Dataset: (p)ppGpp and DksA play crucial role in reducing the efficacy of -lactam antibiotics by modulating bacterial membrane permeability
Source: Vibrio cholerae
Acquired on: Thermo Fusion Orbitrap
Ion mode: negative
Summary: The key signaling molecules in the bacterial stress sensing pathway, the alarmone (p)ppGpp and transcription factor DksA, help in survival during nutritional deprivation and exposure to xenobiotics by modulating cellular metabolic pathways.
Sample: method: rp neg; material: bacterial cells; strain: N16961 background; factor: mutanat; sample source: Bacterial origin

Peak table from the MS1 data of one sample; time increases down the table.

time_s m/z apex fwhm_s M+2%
30 348.859 2.2e4 18 -
30 163.941 2.1e4 12 -
30 224.921 2.0e4 12 -
30 118.927 1.8e4 11 -
30 275.880 1.8e4 14 -
30 335.891 1.5e4 12 -
30 148.939 1.5e4 18 -
30 261.851 1.4e4 11 -
30 205.936 1.3e4 12 -
30 311.852 1.1e4 9 -
30 256.893 1.1e4 12 -
30 125.873 9.5e3 11 -
30 143.935 9.1e3 12 -
30 236.927 9.0e3 11 -
30 130.944 6.8e3 11 -
30 162.893 6.1e3 18 -
30 214.893 6.0e3 12 -
30 241.883 5.2e3 19 -
30 302.899 5.1e3 11 -
30 190.888 3.0e3 11 -
31 304.909 3.7e4 7 -
31 365.884 3.5e4 9 -
31 114.934 3.1e4 12 -
31 217.866 2.8e4 11 -
31 197.902 2.1e4 11 -
31 322.887 2.0e4 5 -
31 227.894 2.0e4 11 -
31 246.886 1.5e4 5 -
31 135.902 1.5e4 12 -
31 134.894 1.2e4 7 -
31 292.896 1.1e4 5 -
31 210.950 1.1e4 27 -
31 291.884 1.0e4 5 -
31 163.897 9.5e3 7 -
31 277.905 9.1e3 11 -
31 187.873 7.8e3 9 -
31 199.899 7.4e3 9 -
31 127.870 7.4e3 9 -
31 116.921 7.2e3 7 -
31 208.932 6.2e3 21 -
31 137.899 5.2e3 11 -
33 184.916 2.1e4 5 -
33 367.907 1.6e4 7 -
33 330.899 1.0e4 16 -
33 164.947 7.0e3 27 -
39 119.947 2.6e4 23 -
42 353.037 3.9e4 7 -
42 199.001 3.0e4 14 -
42 261.805 2.5e4 7 -
42 365.002 2.4e4 11 -
42 223.832 1.7e4 7 -
44 196.895 2.1e4 9 -
44 203.087 2.0e4 7 -
46 135.030 2.4e4 7 -
46 218.067 2.1e4 11 -
46 143.035 2.0e4 9 -
46 385.066 1.9e4 7 -
47 187.019 3.9e4 7 -
47 131.035 3.0e4 9 -
47 597.096 2.3e4 11 -
47 465.973 2.1e4 7 -
47 343.995 1.5e4 11 -
47 291.037 1.2e4 7 -
47 207.051 8.0e3 189 -
49 342.060 3.7e4 7 -
49 161.850 3.2e4 12 -
49 455.102 3.1e4 5 -
49 163.847 3.1e4 12 -
49 426.022 2.9e4 21 -
49 827.268 2.9e4 7 -
49 260.089 2.6e4 5 -
49 588.075 2.4e4 11 -
49 863.245 2.3e4 5 -
49 142.051 2.3e4 9 -
49 274.105 2.0e4 11 -
49 184.986 1.9e4 12 -
49 127.870 1.8e4 16 -
49 112.999 1.5e4 18 -
49 261.073 1.5e4 7 -
49 166.975 1.4e4 11 -
49 203.844 1.4e4 16 -
49 91.013 1.0e4 9 -
49 231.863 9.5e3 11 -
49 165.844 9.0e3 12 -
49 209.067 7.9e3 41 -
49 279.767 7.0e3 11 -
51 125.873 3.2e4 11 -
51 224.827 3.2e4 14 -
51 243.028 3.0e4 9 -
51 222.830 3.0e4 18 -
51 142.998 2.5e4 7 -
51 873.273 2.0e4 11 -
51 658.986 1.7e4 5 -
51 325.033 1.7e4 9 -
51 136.910 1.3e4 25 -
51 177.845 1.2e4 18 -
51 144.030 1.1e4 7 -
51 130.944 1.1e4 35 -
51 170.871 1.1e4 28 -
51 179.842 1.1e4 18 -
51 380.988 1.1e4 11 -
51 211.831 1.1e4 11 -
51 196.944 9.2e3 18 -
51 351.998 8.9e3 11 -
51 172.868 8.3e3 14 -
51 580.047 6.3e3 14 -
53 220.814 3.7e4 7 -
53 799.237 3.4e4 7 -
53 218.817 3.4e4 7 -
53 628.057 2.9e4 14 -
53 253.827 1.5e4 14 -
53 122.894 1.4e4 21 -
53 124.894 9.6e3 28 -
53 155.874 9.0e3 18 -
53 183.848 8.3e3 11 -
54 222.910 3.8e4 11 -
54 192.970 3.7e4 11 -
54 252.973 3.5e4 11 -
54 393.044 3.4e4 11 -
54 297.850 2.7e4 7 -
54 261.873 2.5e4 9 -
54 180.900 2.2e4 34 -
54 224.911 2.2e4 11 -
54 391.901 2.1e4 62 -
54 369.000 2.1e4 42 -
54 177.913 1.9e4 14 -
54 230.991 1.7e4 11 -
54 164.927 1.6e4 30 -
54 283.903 1.3e4 11 -
54 278.829 1.2e4 7 -
54 193.035 1.2e4 14 -
54 91.014 1.2e4 11 -
54 273.942 1.1e4 9 -
54 494.992 1.1e4 9 -
54 229.936 8.6e3 11 -
54 344.938 6.6e3 7 -
54 166.924 6.5e3 23 -
54 136.863 6.1e3 9 -
54 525.922 5.9e3 9 -
54 408.977 5.8e3 7 -
54 252.960 5.7e3 9 -
54 222.904 5.5e3 7 -
54 342.937 5.0e3 9 -
54 437.906 4.9e3 55 -
56 258.819 1.6e4 16 -
56 256.822 1.5e4 12 -
56 227.937 1.4e4 11 -
56 199.038 1.4e4 11 -
56 144.960 1.1e4 9 -
56 315.834 1.1e4 21 -
56 226.824 1.0e4 16 -
56 239.974 9.4e3 11 -
56 224.907 8.7e3 7 -
56 170.833 7.1e3 16 -
56 295.924 5.9e3 7 -
56 148.950 5.7e3 18 -
56 74.025 4.2e3 14 -
58 234.940 2.7e4 11 -
58 191.020 2.5e4 12 -
58 311.000 2.5e4 9 -
58 202.978 2.3e4 11 -
58 216.967 2.1e4 11 -
58 290.994 1.9e4 9 -
58 341.929 1.8e4 9 -
58 281.914 1.5e4 11 -
58 103.920 1.4e4 53 -
58 252.964 1.4e4 9 -
58 255.929 1.3e4 11 -
58 132.995 1.2e4 9 -
58 445.022 1.2e4 7 -
58 215.937 1.2e4 9 -
58 174.983 1.0e4 9 -
58 320.955 8.1e3 9 -
58 289.890 7.5e3 12 -
58 274.955 7.3e3 9 -
58 475.951 7.2e3 7 -
58 126.949 6.8e3 9 -
58 270.965 5.9e3 9 -
58 185.866 5.4e3 16 -
58 284.838 5.1e3 16 -
58 238.958 4.1e3 7 -
60 457.050 2.8e4 12 -
60 299.919 2.5e4 16 -
60 272.932 1.6e4 11 -
60 248.922 1.3e4 16 -
60 236.935 1.2e4 9 -
60 300.927 8.0e3 11 -
60 284.954 7.3e3 9 -
60 290.971 7.1e3 9 -
61 243.099 2.1e4 7 -
61 391.016 1.7e4 12 -
61 367.906 6.5e3 12 -
61 78.986 4.9e3 7 -
61 104.928 3.4e3 9 -
63 490.817 2.2e4 51 -
63 482.187 2.1e4 9 -
63 232.932 1.4e4 50 -
63 158.991 1.3e4 5 -
63 362.876 1.1e4 51 -
63 239.988 8.5e3 12 -
